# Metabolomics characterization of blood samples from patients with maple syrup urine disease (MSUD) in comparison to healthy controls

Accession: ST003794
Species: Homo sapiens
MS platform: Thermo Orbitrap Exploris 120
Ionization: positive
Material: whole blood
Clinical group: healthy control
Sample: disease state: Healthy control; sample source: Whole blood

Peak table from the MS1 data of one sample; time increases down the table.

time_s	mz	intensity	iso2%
128	704.5158	3.4e5	-
128	373.2350	3.3e5	-
128	282.2791	3.2e5	-
128	748.5428	2.4e5	-
128	584.3117	1.9e5	-
128	858.5844	1.4e5	-
128	394.2039	1.4e5	-
128	300.6410	1.3e5	-
128	757.5576	1.4e5	-
129	504.3081	2.1e5	-
129	616.4634	6.6e5	-
129	660.4898	4.7e5	-
130	87.0918	4.7e5	-
130	111.0919	2.8e5	-
130	139.1231	2.5e5	-
130	528.4109	1.1e6	5
130	572.4372	8.4e5	10
130	321.1665	3.5e5	-
130	617.4668	2.2e5	-
130	484.3846	1.1e6	5
130	756.5541	2.8e5	-
130	440.3582	9.9e5	5
131	336.3109	3.8e5	-
131	308.2795	2.8e5	-
131	401.2873	1.8e5	-
131	610.4266	1.5e5	-
131	396.3319	4.5e5	-
131	83.0605	3.7e5	-
131	128.1184	2.9e5	-
131	380.3370	2.4e5	-
131	291.2530	2.1e5	-
131	588.4137	1.9e5	-
131	357.2611	1.4e5	-
131	448.2906	3.3e5	-
131	352.3057	3.0e5	-
131	566.4006	2.8e5	-
131	313.2348	1.9e5	-
132	522.3741	4.4e5	-
132	544.3875	3.3e5	-
132	335.2791	1.4e5	-
132	87.0918	6.3e5	-
132	83.0605	5.6e5	-
132	128.1184	4.6e5	-
132	99.0555	4.6e5	-
132	111.0919	3.4e5	-
132	113.1075	1.9e5	-
132	425.2146	3.4e5	-
133	478.3480	6.9e5	-
133	500.3611	5.6e5	-
133	772.5492	5.1e5	-
133	572.3715	1.8e5	-
133	458.8126	1.8e5	-
133	434.3217	4.3e5	-
133	456.3349	6.7e5	-
133	806.5862	1.4e5	-
133	480.8256	1.3e5	-
134	247.1666	5.3e5	-
134	762.5581	2.9e5	-
134	436.7996	1.7e5	-
134	530.3477	1.7e5	-
134	434.8235	2.3e5	-
134	634.4530	1.4e5	-
134	414.7864	1.3e5	-
134	519.3254	1.5e6	-
134	674.5052	6.7e5	-
134	718.5316	4.9e5	-
134	586.3093	2.7e5	-
134	590.4267	1.9e5	-
134	546.4000	2.3e5	-
134	710.3951	1.6e5	-
135	414.3215	1.6e5	-
135	680.3481	1.3e5	-
135	442.3530	1.4e5	-
135	480.1572	1.3e5	-
135	542.4266	1.5e6	5
135	637.3057	1.2e6	7
135	586.4528	1.2e6	7
135	630.4791	8.5e5	9
135	659.2878	5.6e5	-
135	530.3245	3.3e5	-
135	695.3589	3.1e5	-
135	675.2617	3.1e5	-
135	406.3527	2.8e5	-
135	458.3479	2.7e5	-
135	502.3740	2.6e5	-
135	520.3281	2.3e5	-
135	72.7040	1.7e5	-
135	463.1306	1.7e5	31
135	547.3818	1.6e5	-
135	75.8186	1.6e5	-
135	563.3562	1.5e5	-
135	591.4086	1.4e5	-
135	651.4087	1.3e5	-
136	498.4001	1.6e6	4
136	378.3214	8.0e5	-
136	459.3294	2.7e5	-
136	689.5597	2.1e5	-
136	503.3556	1.9e5	-
136	607.3822	1.4e5	-
136	617.4351	1.3e5	-
